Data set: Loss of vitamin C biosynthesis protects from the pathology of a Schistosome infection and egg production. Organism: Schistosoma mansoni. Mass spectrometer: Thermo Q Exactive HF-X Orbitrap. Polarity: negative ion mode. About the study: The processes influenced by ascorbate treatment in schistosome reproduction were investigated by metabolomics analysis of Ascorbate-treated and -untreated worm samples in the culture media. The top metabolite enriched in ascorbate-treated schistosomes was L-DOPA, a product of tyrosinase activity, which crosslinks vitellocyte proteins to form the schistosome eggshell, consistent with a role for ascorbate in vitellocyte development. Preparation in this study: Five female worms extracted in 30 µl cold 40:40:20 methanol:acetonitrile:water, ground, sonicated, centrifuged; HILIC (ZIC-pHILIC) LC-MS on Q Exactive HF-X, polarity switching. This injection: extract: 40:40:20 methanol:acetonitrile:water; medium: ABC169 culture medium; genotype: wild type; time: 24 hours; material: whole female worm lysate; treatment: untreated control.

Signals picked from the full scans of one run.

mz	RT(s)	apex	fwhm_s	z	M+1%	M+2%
121.005	463	3.7e5	9	-	-	-
165.990	463	3.4e5	10	-	-	-
225.985	463	3.2e5	8	-	-	-
332.146	463	2.4e5	16	-	-	-
408.012	463	2.0e5	14	-	-	-
165.002	463	2.0e5	25	-	-	-
548.121	463	1.6e5	8	-	-	-
371.021	463	1.3e5	7	-	-	-
74.025	464	2.3e6	6	-	-	-
101.061	464	1.7e6	7	-	-	-
369.042	464	1.6e6	9	-	-	-
333.066	464	1.5e6	9	-	-	-
79.957	464	7.7e5	10	-	-	-
371.039	464	5.0e5	9	-	-	-
167.044	464	4.3e5	6	-	-	-
500.102	464	2.2e5	8	-	-	-
128.009	464	2.0e5	22	-	-	-
89.009	464	1.9e5	17	-	-	-
185.082	464	1.7e5	12	-	-	-
335.063	464	1.5e5	15	-	-	-
381.085	464	1.5e5	15	-	-	-
114.034	464	1.4e5	16	-	-	-
250.058	464	1.1e5	9	-	-	-
149.002	465	3.6e5	10	-	-	-
173.082	465	3.3e5	12	-	-	-
154.947	465	3.1e5	36	-	-	-
167.028	465	2.6e5	11	-	-	-
334.080	465	1.8e5	8	-	-	-
996.174	465	1.3e5	7	-	-	-
127.040	465	1.2e5	19	-	-	-
106.981	465	1.2e5	8	-	-	-
355.048	467	4.0e5	10	-	-	-
248.032	467	2.7e5	7	-	-	-
173.957	467	1.7e5	15	-	-	-
162.020	467	1.3e5	14	-	-	-
136.048	467	1.1e5	19	-	-	-
114.019	468	8.8e5	14	-	-	-
829.138	468	5.2e5	8	-	-	-
513.092	468	2.2e5	10	-	-	-
166.034	468	2.0e5	8	-	-	-
188.011	468	1.8e5	8	-	-	-
286.105	468	1.6e5	26	-	-	-
127.015	468	1.5e5	63	-	-	-
126.003	468	1.4e5	8	-	-	-
320.065	468	1.3e5	6	-	-	-
213.049	468	1.3e5	7	-	-	-
144.992	468	1.2e5	25	-	-	-
218.986	468	1.2e5	9	-	-	-
126.031	468	1.1e5	14	-	-	-
239.065	468	1.1e5	8	-	-	-
572.080	469	1.7e6	9	1	23	-
320.092	469	8.9e5	10	1	15	-
165.040	469	3.7e5	10	-	-	-
387.152	469	3.3e5	10	-	-	-
76.970	469	3.1e5	10	-	-	-
150.034	469	1.9e5	14	-	-	-
255.045	469	1.9e5	10	-	-	-
96.976	469	1.7e5	18	-	-	-
95.980	469	1.7e5	26	-	-	-
138.020	469	1.5e5	23	-	-	-
172.958	470	1.2e6	51	-	-	-
113.036	470	1.0e6	14	-	-	-
255.237	470	6.0e5	9	-	-	-
328.115	470	3.2e5	12	-	-	-
115.076	470	3.0e5	96	-	-	-
473.113	470	2.8e5	8	-	-	-
562.035	470	2.7e5	9	-	-	-
95.025	470	2.3e5	23	-	-	-
232.979	470	2.0e5	25	-	-	-
394.147	470	1.9e5	10	-	-	-
171.066	470	1.8e5	45	-	-	-
255.225	470	1.8e5	8	-	-	-
578.010	470	1.7e5	8	-	-	-
184.061	470	1.7e5	36	-	-	-
153.028	470	1.7e5	6	-	-	-
143.108	470	1.6e5	75	-	-	-
117.056	470	1.4e5	44	-	-	-
283.176	470	1.2e5	23	-	-	-
156.994	470	1.2e5	8	-	-	-
279.913	470	1.2e5	14	-	-	-
158.046	470	1.2e5	48	-	-	-
119.037	471	3.6e5	14	-	-	-
404.113	471	2.6e5	15	-	-	-
306.066	471	2.4e5	6	-	-	-
156.067	471	1.6e5	44	-	-	-
283.352	471	1.2e5	43	-	-	-
300.120	471	1.1e5	14	-	-	-
354.131	472	1.3e6	18	1	18	-
123.902	472	9.6e5	86	-	-	-
243.099	472	8.5e5	15	1	13	-
124.040	472	6.6e5	80	-	-	-
287.054	472	5.5e5	7	-	-	-
139.007	472	2.5e5	47	-	-	-
156.005	472	2.3e5	30	-	-	-
378.098	472	2.2e5	7	-	-	-
318.131	472	1.7e5	9	-	-	-
421.157	472	1.7e5	11	-	-	-
295.043	472	1.6e5	17	-	-	-
283.192	472	1.3e5	15	-	-	-
316.115	472	1.3e5	18	-	-	-
304.061	472	1.3e5	27	-	-	-
350.049	473	7.5e5	9	1	17	-
306.072	473	5.5e5	11	-	-	-
275.054	473	4.8e5	13	-	-	-
170.997	473	4.1e5	43	-	-	-
125.900	473	3.9e5	67	-	-	-
401.168	473	3.9e5	10	-	-	-
146.041	473	3.6e5	10	-	-	-
323.038	473	3.3e5	8	-	-	-
344.146	473	2.5e5	26	-	-	-
187.109	473	2.2e5	7	-	-	-
146.035	473	1.7e5	7	-	-	-
174.992	473	1.6e5	49	-	-	-
359.157	473	1.4e5	10	-	-	-
187.061	473	1.3e5	19	-	-	-
146.053	473	1.3e5	6	-	-	-
306.175	475	3.3e5	9	-	-	-
157.051	475	2.5e5	10	-	-	-
305.980	475	2.2e5	14	-	-	-
281.910	475	1.5e5	6	-	-	-
238.108	475	1.3e5	26	-	-	-
209.934	475	1.3e5	15	-	-	-
225.099	476	8.0e5	8	-	-	-
306.069	476	3.1e5	15	-	-	-
299.025	476	2.9e5	18	-	-	-
213.990	476	2.6e5	10	-	-	-
143.046	476	1.9e5	22	-	-	-
232.925	476	1.7e5	25	-	-	-
297.153	476	1.4e5	20	-	-	-
309.171	476	1.4e5	31	-	-	-
581.134	476	1.1e5	11	-	-	-
195.051	477	1.9e6	26	1	7	-
321.130	477	7.5e5	19	1	15	-
87.045	477	5.5e5	458	-	-	-
383.084	477	5.2e5	6	-	-	-
315.081	477	4.9e5	6	-	-	-
318.077	477	2.7e5	11	-	-	-
296.052	477	2.3e5	11	-	-	-
320.011	477	2.1e5	9	-	-	-
147.043	477	2.0e5	16	-	-	-
405.065	477	1.8e5	6	-	-	-
171.139	477	1.8e5	64	-	-	-
386.130	477	1.7e5	8	-	-	-
186.038	477	1.5e5	11	-	-	-
318.022	477	1.4e5	9	-	-	-
78.959	478	9.4e5	7	-	-	-
146.079	478	9.1e5	11	-	-	-
72.009	478	4.7e5	9	-	-	-
521.132	478	4.4e5	8	-	-	-
104.016	478	2.5e5	9	-	-	-
543.114	478	2.4e5	5	-	-	-
152.996	478	1.9e5	10	-	-	-
429.104	478	1.6e5	6	-	-	-
399.057	478	1.6e5	6	-	-	-
421.039	478	1.4e5	5	-	-	-
277.051	478	1.4e5	14	-	-	-
215.046	478	1.2e5	9	-	-	-
140.012	479	3.3e5	9	-	-	-
451.086	479	2.9e5	8	-	-	-
278.000	479	2.6e5	8	-	-	-
236.031	479	2.5e5	11	-	-	-
119.059	479	1.8e5	61	-	-	-
300.040	479	1.7e5	22	-	-	-
189.077	479	1.3e5	13	-	-	-
239.899	479	1.2e5	7	-	-	-
285.986	479	1.1e5	6	-	-	-
272.007	479	1.0e5	7	-	-	-
228.051	480	7.6e5	8	-	-	-
171.077	480	5.5e5	9	-	-	-
391.147	480	2.4e5	10	-	-	-
172.036	480	2.3e5	7	-	-	-
203.056	480	1.3e5	16	-	-	-
158.989	480	1.2e5	19	-	-	-
556.165	481	1.0e6	8	1	21	-
126.017	481	3.8e5	52	-	-	-
267.011	481	1.1e5	9	-	-	-
249.055	483	2.6e6	9	1	7	5
166.054	483	5.6e5	36	-	-	-
305.045	483	4.4e5	19	-	-	-
258.081	483	4.3e5	16	-	-	-
446.151	483	2.8e5	8	-	-	-
172.061	483	2.3e5	25	-	-	-
345.080	483	2.2e5	8	-	-	-
243.028	483	2.1e5	10	-	-	-
340.064	483	2.0e5	11	-	-	-
309.109	483	1.5e5	18	-	-	-
407.167	483	1.3e5	18	-	-	-
343.091	483	1.2e5	7	-	-	-
271.037	483	1.2e5	11	-	-	-
78.959	484	1.8e6	14	-	-	-
216.051	484	1.1e6	15	-	-	-
174.088	484	5.0e5	11	-	-	-
131.082	484	3.7e5	11	-	-	-
246.146	484	2.1e5	22	-	-	-
323.092	484	1.4e5	13	-	-	-
295.093	484	1.2e5	15	-	-	-
242.966	484	1.1e5	13	-	-	-
168.043	485	2.1e6	9	1	5	-
239.065	485	1.9e5	11	-	-	-
182.059	485	1.9e5	8	-	-	-
